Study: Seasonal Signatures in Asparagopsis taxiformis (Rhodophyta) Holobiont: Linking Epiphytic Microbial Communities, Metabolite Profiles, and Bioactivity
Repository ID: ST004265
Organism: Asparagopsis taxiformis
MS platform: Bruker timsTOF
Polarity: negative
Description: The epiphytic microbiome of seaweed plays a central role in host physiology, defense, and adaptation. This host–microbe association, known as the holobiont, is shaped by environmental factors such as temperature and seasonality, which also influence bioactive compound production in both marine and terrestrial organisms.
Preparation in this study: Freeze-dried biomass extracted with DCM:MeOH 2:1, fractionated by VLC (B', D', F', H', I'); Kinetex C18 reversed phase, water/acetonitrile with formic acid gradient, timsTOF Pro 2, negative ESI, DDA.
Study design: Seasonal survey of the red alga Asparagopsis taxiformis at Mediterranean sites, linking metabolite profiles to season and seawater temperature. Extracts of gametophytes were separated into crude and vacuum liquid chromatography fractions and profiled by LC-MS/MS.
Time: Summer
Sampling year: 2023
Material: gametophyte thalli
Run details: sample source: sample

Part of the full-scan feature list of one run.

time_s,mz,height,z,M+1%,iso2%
430,714.9304,4.9e3,-,-,-
431,293.1788,7.0e3,-,-,-
433,297.0091,3.1e3,-,-,-
435,242.7905,4.4e3,-,-,-
437,384.6734,1.9e4,-,-,-
437,382.6753,1.3e4,-,-,-
437,386.6713,1.2e4,-,-,-
437,388.6695,3.6e3,-,-,-
437,380.6776,3.1e3,-,-,-
439,734.8541,3.5e3,-,-,-
440,434.6704,5.0e3,-,-,-
440,534.5876,3.8e3,-,-,-
440,392.7186,3.5e3,-,-,-
441,436.6686,9.0e3,-,-,-
441,438.6661,5.8e3,-,-,-
441,532.5901,3.9e3,-,-,-
443,339.2010,1.2e4,1,18,-
446,225.1865,5.8e3,-,-,-
447,653.3032,3.1e3,-,-,-
448,337.2060,3.5e3,-,-,-
449,546.9223,5.2e3,-,-,-
449,544.9243,3.4e3,-,-,-
450,160.8434,7.4e3,-,-,-
450,162.8414,4.5e3,-,-,-
450,158.8454,3.9e3,-,-,-
450,252.8332,3.0e3,-,-,-
452,213.1863,4.7e3,-,-,-
454,276.7999,2.1e4,-,-,-
454,278.8306,7.0e3,-,-,-
454,796.8718,6.7e3,-,-,-
454,440.6633,4.6e3,-,-,-
455,716.9452,1.7e4,1,21,-
455,280.8284,1.5e4,-,-,-
455,282.8263,7.5e3,-,-,-
455,798.8699,5.9e3,1,26,-
455,738.9269,3.6e3,-,-,-
457,473.2832,9.8e3,1,26,-
457,496.6899,4.1e3,-,-,-
458,297.2444,1.5e4,1,21,-
463,240.7925,3.7e3,-,-,-
464,221.1552,6.9e3,-,-,-
467,826.8815,1.4e4,1,21,91
468,746.9556,1.2e4,1,23,-
468,874.8676,3.8e3,-,-,-
468,299.2025,3.6e3,-,-,-
469,782.9320,7.0e3,1,27,33
473,233.1552,1.2e4,-,-,-
473,609.0149,3.2e3,-,-,-
474,239.2021,8.6e3,-,-,-
478,255.2335,4.2e4,1,16,-
482,227.2021,1.2e5,1,15,-
482,351.7807,1.2e4,-,-,-
482,353.7789,1.2e4,-,-,-
482,349.7829,4.3e3,-,-,-
482,355.7771,3.9e3,-,-,-
486,840.8256,1.1e4,1,23,-
487,740.9447,5.1e3,1,29,-
487,776.9207,3.8e3,-,-,-
488,250.1454,8.6e3,-,-,-
488,472.9561,3.3e3,-,-,-
489,490.5975,4.4e3,-,-,-
489,488.5991,4.3e3,-,-,-
491,443.6742,1.3e4,-,-,-
491,431.6891,6.9e3,-,-,-
491,429.6913,5.4e3,-,-,-
491,286.7402,5.3e3,-,-,-
491,433.6873,4.5e3,-,-,-
491,170.8452,3.9e3,-,-,-
491,822.8698,3.2e3,-,-,-
492,452.5817,2.7e4,-,-,-
492,238.7540,2.6e4,-,-,-
492,450.5838,2.5e4,-,-,-
492,240.7520,2.5e4,-,-,-
492,448.5854,1.3e4,-,-,-
492,454.5796,1.2e4,-,-,-
492,441.6762,8.8e3,-,-,-
492,236.7561,8.7e3,-,-,-
492,461.6846,8.1e3,-,-,-
492,242.7499,7.8e3,-,-,-
492,172.8433,7.5e3,-,-,-
492,445.6720,7.5e3,-,-,-
492,748.9710,7.0e3,1,22,-
492,459.6869,5.5e3,-,-,-
492,463.6826,5.1e3,-,-,-
492,624.4977,4.5e3,-,-,-
492,828.8946,3.6e3,-,-,-
494,372.8234,2.3e4,-,-,-
494,359.8158,4.5e3,-,-,-
494,830.8953,3.4e3,-,-,-
496,784.9472,4.7e3,-,-,-
496,323.8861,4.5e3,-,-,-
496,732.8960,3.3e3,-,-,-
496,117.9288,3.1e3,-,-,-
497,205.1601,3.7e5,1,16,1
498,116.9286,2.6e4,-,-,-
498,384.8909,8.5e3,-,-,-
498,382.8929,5.2e3,-,-,-
498,386.8892,4.5e3,-,-,-
502,253.2178,1.3e5,1,19,-
502,244.8283,3.3e3,-,-,-
